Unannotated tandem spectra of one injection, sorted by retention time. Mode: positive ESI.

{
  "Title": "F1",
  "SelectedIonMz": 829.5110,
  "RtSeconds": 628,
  "data": [[743.4332, 100], [829.5101, 96], [744.4358, 65], [519.2863, 25], [313.2752, 14], [825.9557, 10], [811.4898, 10], [743.3203, 9], [465.2033, 8], [453.2102, 7], [520.2993, 7], [731.4434, 7], [184.8942, 7], [745.4323, 7], [827.4825, 7], [732.4334, 6], [713.4270, 6], [242.0705, 6], [467.2338, 6], [612.5339, 6], [121.1045, 6], [457.7514, 5], [529.4012, 5], [662.4185, 5], [117.0696, 5], [530.3940, 5], [587.4440, 5], [612.4984, 5], [505.2544, 5], [678.3632, 5], [826.0118, 5], [240.2229, 5], [287.1602, 5], [335.2547, 5], [507.4079, 5], [618.1324, 5]]
}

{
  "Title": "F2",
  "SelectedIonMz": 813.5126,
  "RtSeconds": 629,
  "data": [[813.5128, 100], [519.2951, 9], [535.2903, 5], [612.4748, 3], [241.1980, 2], [335.2593, 2], [553.2665, 2], [243.0798, 2], [520.2956, 2], [810.4932, 1], [259.2069, 1], [317.1995, 1], [811.0168, 1], [189.1292, 1], [591.3094, 1], [373.1837, 1], [811.0828, 1], [335.1857, 1], [573.3338, 1], [536.3032, 1], [351.1824, 1], [497.3063, 1], [317.1844, 1], [413.2621, 1], [613.4882, 1], [133.1005, 1], [260.2126, 1], [301.0856, 1], [616.4943, 1], [229.0917, 1], [235.1726, 1], [284.1904, 1], [355.1797, 1], [147.1208, 1], [283.0714, 1], [373.1069, 1]]
}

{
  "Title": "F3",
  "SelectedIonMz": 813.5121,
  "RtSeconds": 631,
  "data": [[813.5115, 100], [519.2920, 6], [535.2980, 5], [334.2464, 5], [520.2963, 4], [548.6228, 4], [575.5062, 4], [227.1287, 3], [612.4616, 3], [111.0803, 3], [431.2395, 3], [657.8793, 3], [736.7255, 3], [605.3159, 3], [319.3297, 3], [314.2761, 3], [439.2334, 3], [624.7163, 3], [185.1310, 2], [427.2961, 2], [495.7257, 2], [552.7396, 2], [243.0775, 2], [338.2801, 2], [711.8771, 2], [811.4760, 2], [169.0830, 2], [483.2274, 2], [505.1836, 2], [508.3096, 2], [775.7963, 2], [373.2468, 2], [179.1436, 2], [187.0962, 2], [245.0020, 2], [520.7513, 2]]
}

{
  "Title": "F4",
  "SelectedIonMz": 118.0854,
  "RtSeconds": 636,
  "data": [[118.0862, 100], [88.0011, 5]]
}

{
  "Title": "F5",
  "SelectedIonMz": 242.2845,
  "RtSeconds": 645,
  "data": [[242.2867, 100], [173.0931, 16], [129.0745, 15], [220.9090, 15], [96.0873, 15], [194.9094, 12], [233.0907, 12], [226.0958, 11], [174.0252, 11], [184.8863, 11], [189.0549, 10], [178.9549, 10], [208.9142, 10], [197.9827, 9], [233.9073, 9], [168.8713, 8], [100.1112, 5]]
}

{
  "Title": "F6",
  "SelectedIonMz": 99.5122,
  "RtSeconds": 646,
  "data": [[88.0022, 100], [97.0050, 72], [78.9982, 38], [96.9799, 37], [98.0073, 33], [74.9355, 22], [92.9447, 12]]
}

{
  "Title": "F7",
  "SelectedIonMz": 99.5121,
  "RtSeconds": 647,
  "data": [[97.0083, 100], [78.9979, 34], [98.0083, 34], [88.0025, 7]]
}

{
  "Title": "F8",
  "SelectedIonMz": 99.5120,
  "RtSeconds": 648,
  "data": [[97.0081, 100], [88.0207, 41], [98.0020, 41], [84.9934, 36], [74.9334, 23]]
}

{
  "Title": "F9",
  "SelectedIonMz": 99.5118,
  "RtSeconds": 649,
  "data": [[97.0097, 100], [88.0012, 42], [89.0784, 18], [98.0083, 10]]
}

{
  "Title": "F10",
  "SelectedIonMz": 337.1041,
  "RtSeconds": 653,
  "data": [[337.1007, 100], [335.1182, 11], [329.8796, 11], [282.8378, 11], [299.1809, 11], [331.1572, 9], [239.9285, 9], [255.8923, 8], [313.9968, 8], [334.8407, 8], [154.0063, 7], [262.2491, 7], [310.8448, 7], [249.8988, 7], [319.2881, 7], [196.8626, 6], [233.2481, 5], [96.9368, 4]]
}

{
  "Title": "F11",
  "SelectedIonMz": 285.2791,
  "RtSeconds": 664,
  "data": [[285.2811, 100], [228.8923, 19], [279.9010, 17], [215.2077, 13], [263.8881, 13], [83.0822, 11], [261.1135, 11], [281.8990, 11], [97.0647, 10], [247.2268, 10], [215.8846, 10], [113.0596, 9], [238.8822, 9], [244.1204, 9], [191.1784, 9], [86.0976, 8], [115.9653, 8], [125.0982, 8], [271.9122, 8], [256.9015, 8], [118.9664, 7], [177.1591, 7], [183.0800, 7], [241.8699, 7], [261.8949, 7], [85.0984, 7], [251.8969, 7], [126.1001, 7], [220.8768, 7], [263.8585, 7], [216.9252, 6], [243.1225, 6], [252.9168, 6], [275.9204, 6], [263.0902, 6], [160.0963, 6]]
}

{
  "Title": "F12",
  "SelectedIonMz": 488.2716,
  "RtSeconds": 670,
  "data": [[488.2731, 100], [335.1913, 31], [317.1794, 18], [349.1586, 12], [358.1685, 5], [207.0090, 4], [318.1807, 4], [285.1439, 3], [158.9968, 3], [350.1669, 3], [331.0806, 3], [336.1888, 3], [353.2067, 3], [140.0237, 2], [335.4013, 2], [128.0412, 2], [339.1852, 2], [138.0267, 2], [157.1230, 2], [94.0734, 2], [321.0685, 2], [103.0215, 2], [130.9989, 2], [164.9441, 2], [285.0454, 2], [323.1848, 2], [454.2355, 2], [179.1404, 2], [91.0349, 2], [201.0724, 2], [189.0077, 2], [201.0057, 2], [203.0611, 2], [237.0333, 2], [340.1559, 2], [461.2499, 2]]
}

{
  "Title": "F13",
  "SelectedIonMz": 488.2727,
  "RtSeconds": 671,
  "data": [[488.2729, 100], [317.1820, 31], [335.1907, 26], [349.1587, 14], [336.1956, 8], [318.1851, 7], [349.6602, 6], [277.1431, 5], [189.0069, 5], [91.0394, 3], [127.0371, 3], [201.0769, 3], [261.0332, 3], [95.0836, 3], [210.0464, 3], [143.0018, 3], [183.1380, 3], [486.4089, 3], [154.0452, 2], [85.0325, 2], [239.0919, 2], [339.0634, 2], [199.0388, 2], [284.1349, 2], [317.3430, 2], [485.3613, 2], [149.0145, 2], [230.1388, 2], [243.0204, 2], [335.2492, 2], [162.0349, 2], [248.1483, 2], [353.2019, 2], [85.0648, 2], [107.0821, 2], [220.0201, 2]]
}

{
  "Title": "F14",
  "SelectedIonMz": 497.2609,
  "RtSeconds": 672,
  "data": [[335.1505, 100], [332.1587, 30], [335.2623, 29], [367.6557, 24], [227.0535, 20], [281.0952, 18], [279.0850, 16], [189.0052, 15], [443.2782, 15], [121.1036, 15], [336.1526, 15], [461.2907, 15], [267.0626, 14], [93.0705, 14], [178.9866, 14], [337.1393, 14], [495.7532, 13], [190.9987, 12], [243.0489, 12], [156.8911, 12], [203.0184, 12], [303.2324, 12], [335.2304, 12], [201.0853, 11], [157.0163, 11], [213.0435, 11], [416.2278, 11], [169.0197, 10], [215.0168, 10], [417.2272, 10], [225.0089, 10], [311.0276, 10], [224.0232, 10], [219.0747, 10], [205.0263, 9], [91.0467, 9]]
}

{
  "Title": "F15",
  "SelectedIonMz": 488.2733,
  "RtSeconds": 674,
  "data": [[488.2725, 100], [349.1569, 19], [335.1956, 16], [180.9272, 14], [444.9138, 12], [228.0388, 12], [479.3800, 11], [233.8930, 11], [269.2273, 11], [477.1875, 10], [154.0254, 10], [123.1101, 9], [318.1959, 9], [81.0589, 9], [175.0196, 9], [275.0353, 9], [412.7793, 9], [424.7335, 9], [485.2377, 8], [159.9975, 8], [118.9551, 8], [335.2600, 8], [408.0239, 8], [442.7846, 8], [172.0031, 7], [284.2635, 7], [342.2312, 7], [404.7444, 7], [467.7521, 7], [151.0491, 7], [289.9787, 7], [322.8153, 7], [345.2368, 7], [467.3760, 7], [485.3600, 7], [98.9750, 7]]
}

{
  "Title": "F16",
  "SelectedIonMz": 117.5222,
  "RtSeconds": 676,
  "data": [[94.9401, 100]]
}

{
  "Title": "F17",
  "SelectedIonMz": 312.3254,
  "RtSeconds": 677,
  "data": [[312.3213, 100], [310.3183, 33], [149.0604, 21], [192.1475, 15], [279.1636, 15], [164.9217, 12], [215.1118, 11], [154.8611, 11], [167.1428, 10], [268.2995, 9], [303.1896, 9], [270.2678, 7], [230.8725, 7], [174.9378, 6]]
}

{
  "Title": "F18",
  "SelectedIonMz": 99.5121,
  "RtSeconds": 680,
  "data": [[97.0091, 100], [99.5152, 33], [98.0087, 21]]
}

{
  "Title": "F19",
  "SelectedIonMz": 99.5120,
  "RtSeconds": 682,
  "data": [[97.0080, 100], [98.0074, 42], [78.9974, 24], [87.9956, 21]]
}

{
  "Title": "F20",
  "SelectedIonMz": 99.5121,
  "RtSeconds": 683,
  "data": [[97.0097, 100], [92.9481, 27], [88.0042, 23], [98.0114, 14], [83.0503, 9]]
}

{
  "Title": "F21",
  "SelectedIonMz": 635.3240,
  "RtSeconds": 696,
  "data": [[635.3237, 100], [561.2886, 12], [562.2891, 7], [461.2314, 7], [563.2975, 6], [459.2153, 4], [535.2825, 3], [607.2914, 3], [564.3007, 3], [460.2237, 3], [434.2051, 2], [323.1781, 2], [563.2554, 2], [536.2711, 2], [447.2234, 2], [519.2397, 2], [431.1854, 2], [564.3347, 2], [534.2856, 2], [561.3640, 2], [462.2472, 1], [445.2024, 1], [445.2689, 1], [297.8516, 1], [546.2670, 1], [559.3618, 1], [420.2206, 1], [405.1935, 1], [462.2161, 1], [473.2305, 1], [502.1725, 1], [506.2460, 1], [532.3226, 1], [550.2331, 1], [80.9475, 1], [311.1765, 1]]
}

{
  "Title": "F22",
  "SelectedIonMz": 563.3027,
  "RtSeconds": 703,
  "data": [[563.2986, 100], [461.2455, 13], [561.4872, 11], [435.2515, 11], [434.2464, 10], [447.2215, 10], [405.2063, 10], [288.9247, 9], [433.1956, 9], [433.2260, 7], [202.9010, 7], [184.8893, 7], [281.3083, 6], [309.2040, 6], [489.2716, 6], [206.0829, 6], [537.3024, 6], [190.8983, 6], [560.3039, 6], [560.8116, 6], [201.1636, 5], [278.8490, 5], [307.1385, 5], [195.1137, 5], [321.7977, 5], [508.2733, 5], [82.0706, 5], [243.0453, 5], [517.2537, 5], [288.8021, 5], [482.5569, 5], [365.1125, 4], [494.6915, 4], [561.3917, 4], [560.6849, 4], [404.1775, 4]]
}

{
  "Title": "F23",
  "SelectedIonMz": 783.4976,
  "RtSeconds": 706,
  "data": [[783.4995, 100], [184.0718, 13], [519.3040, 6], [520.3015, 6], [321.2498, 6], [506.2828, 5], [353.8390, 4], [170.0727, 4], [185.0804, 4], [339.1944, 3], [385.2791, 3], [574.7105, 3], [569.6325, 3], [617.5117, 3], [388.6628, 3], [645.4758, 3], [161.0056, 3], [366.8074, 3], [548.3752, 3], [139.0569, 3], [239.0420, 3], [323.2601, 3], [582.7712, 3], [706.9846, 3], [86.0963, 3], [153.1307, 3], [230.0905, 3], [322.2528, 3], [354.8524, 3], [618.7803, 3], [641.6723, 3], [232.2215, 2], [327.2215, 2], [336.2642, 2], [537.7376, 2], [599.4505, 2]]
}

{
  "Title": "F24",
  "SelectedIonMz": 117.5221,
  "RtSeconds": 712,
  "data": [[76.9342, 100], [94.9434, 53]]
}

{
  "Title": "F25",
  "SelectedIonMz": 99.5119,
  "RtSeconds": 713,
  "data": [[97.0088, 100], [88.0054, 72], [97.0293, 31], [98.0036, 31], [84.9455, 19], [97.1264, 13]]
}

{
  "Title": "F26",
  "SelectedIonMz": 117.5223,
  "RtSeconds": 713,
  "data": [[115.9710, 100], [94.9447, 62], [76.9328, 38]]
}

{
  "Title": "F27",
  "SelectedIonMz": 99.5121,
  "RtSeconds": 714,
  "data": [[97.0087, 100], [78.9999, 20], [98.0046, 19], [88.0008, 10]]
}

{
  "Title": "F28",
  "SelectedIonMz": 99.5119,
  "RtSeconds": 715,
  "data": [[99.5111, 100], [97.0110, 95]]
}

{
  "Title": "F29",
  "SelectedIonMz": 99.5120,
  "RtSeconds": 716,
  "data": [[97.0082, 100], [98.0046, 61], [79.0159, 20], [88.0059, 20], [87.0050, 18], [93.9515, 15], [88.0842, 8]]
}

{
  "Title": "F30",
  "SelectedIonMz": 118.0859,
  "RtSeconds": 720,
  "data": [[118.0860, 100], [76.9287, 8]]
}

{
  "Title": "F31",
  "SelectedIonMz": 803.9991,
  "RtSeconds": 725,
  "data": [[800.5262, 100], [803.9926, 45], [801.5330, 20], [799.5236, 20], [335.2602, 18], [497.3044, 16], [498.3129, 11], [410.1979, 7], [571.2410, 6], [335.1525, 6], [261.2212, 5], [520.2912, 5], [522.3045, 5], [195.0141, 5], [409.1921, 5], [313.0900, 4], [339.1226, 4], [521.3003, 4], [185.0126, 4], [173.1334, 4], [319.1280, 4], [800.3766, 4], [801.8529, 4], [161.1184, 4], [299.1010, 4], [311.0801, 4], [205.0145, 4], [800.4528, 4], [121.1008, 3], [209.0112, 3], [236.9947, 3], [519.2823, 3], [233.0086, 3], [587.7242, 3], [801.4476, 3], [131.0811, 3]]
}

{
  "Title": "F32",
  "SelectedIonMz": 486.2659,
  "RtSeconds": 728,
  "data": [[335.1515, 100], [358.1469, 96], [310.1027, 96], [486.2651, 52], [313.2690, 49], [359.1458, 45], [356.1593, 40], [331.1234, 29], [91.0393, 28], [239.2376, 28], [189.0073, 26], [127.0396, 24], [484.2700, 22], [323.1167, 22], [97.0279, 21], [177.0084, 21], [336.1261, 19], [145.0511, 18], [213.0428, 18], [276.1305, 17], [452.1554, 17], [91.0545, 16], [211.0068, 16], [336.1586, 16], [186.9920, 15], [160.9768, 15], [182.0634, 15], [241.1022, 15], [253.0739, 15], [337.1412, 15], [173.0313, 14], [323.1025, 14], [333.1216, 14], [457.3102, 14], [225.0870, 14], [278.9897, 14]]
}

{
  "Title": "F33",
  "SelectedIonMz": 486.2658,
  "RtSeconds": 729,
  "data": [[358.1461, 100], [310.1003, 47], [486.2659, 28], [335.1510, 28], [311.1016, 26], [358.6500, 24], [359.1407, 22], [313.2732, 18], [323.1078, 18], [85.0277, 15], [172.9712, 14], [405.2508, 13], [189.0009, 11], [324.1047, 10], [195.0442, 10], [197.0457, 10], [312.0979, 10], [208.9845, 9], [127.0377, 9], [168.9809, 9], [190.9956, 8], [227.0749, 8], [145.0008, 8], [145.0490, 8], [241.0835, 8], [335.2592, 8], [376.6719, 8], [156.9978, 8], [162.9099, 8], [459.1854, 8], [200.9662, 7], [201.0143, 7], [211.0020, 7], [297.1131, 7], [475.2142, 7], [202.9666, 7]]
}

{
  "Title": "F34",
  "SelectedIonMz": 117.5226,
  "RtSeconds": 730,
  "data": [[85.0410, 100]]
}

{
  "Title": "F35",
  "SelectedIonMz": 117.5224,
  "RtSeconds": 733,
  "data": [[105.0253, 100], [100.0372, 80], [115.9646, 69], [76.9326, 63], [94.9413, 57]]
}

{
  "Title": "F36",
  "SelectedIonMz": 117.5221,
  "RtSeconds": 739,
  "data": [[76.9304, 100]]
}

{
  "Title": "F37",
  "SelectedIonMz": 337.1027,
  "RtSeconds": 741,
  "data": [[337.1054, 100], [80.9503, 12], [190.8968, 12], [308.9022, 11], [294.1449, 11], [321.3137, 11], [139.9854, 11], [198.1834, 10], [277.1372, 10], [160.9138, 10], [335.1804, 9], [271.0159, 9], [228.8932, 7], [312.8716, 6], [332.0454, 6], [312.0729, 6], [335.1529, 6], [234.1950, 5], [296.3345, 4]]
}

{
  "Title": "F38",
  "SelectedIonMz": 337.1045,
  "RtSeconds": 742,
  "data": [[337.1033, 100], [184.8844, 17], [77.0394, 15], [305.0561, 14], [218.9339, 14], [306.8456, 13], [252.8949, 13], [297.1029, 12], [294.3087, 10], [331.8522, 10], [243.0064, 10], [313.8756, 9], [320.1152, 8], [279.9634, 7], [335.1166, 7]]
}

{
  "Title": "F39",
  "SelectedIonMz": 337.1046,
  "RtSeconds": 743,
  "data": [[337.1044, 100], [135.1167, 12], [229.9575, 12], [162.9158, 10], [121.0987, 9], [231.8626, 9], [313.1577, 8], [335.1773, 8], [294.3152, 7], [278.8975, 7], [135.0041, 6], [186.9858, 6], [238.8304, 6], [299.0823, 6], [288.8795, 4]]
}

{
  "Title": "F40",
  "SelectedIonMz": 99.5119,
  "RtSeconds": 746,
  "data": [[97.0095, 100], [88.0039, 53], [97.9383, 19], [93.0031, 9], [97.9964, 7]]
}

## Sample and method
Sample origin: Citrus sinensis
Mass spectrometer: maXis 4G
Preparation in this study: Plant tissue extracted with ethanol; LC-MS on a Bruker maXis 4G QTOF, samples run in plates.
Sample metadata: hlb disease rating: 3; material: Leaf; genotype: rootstock: Swingle; health: Sick; strain: Hamlin
Data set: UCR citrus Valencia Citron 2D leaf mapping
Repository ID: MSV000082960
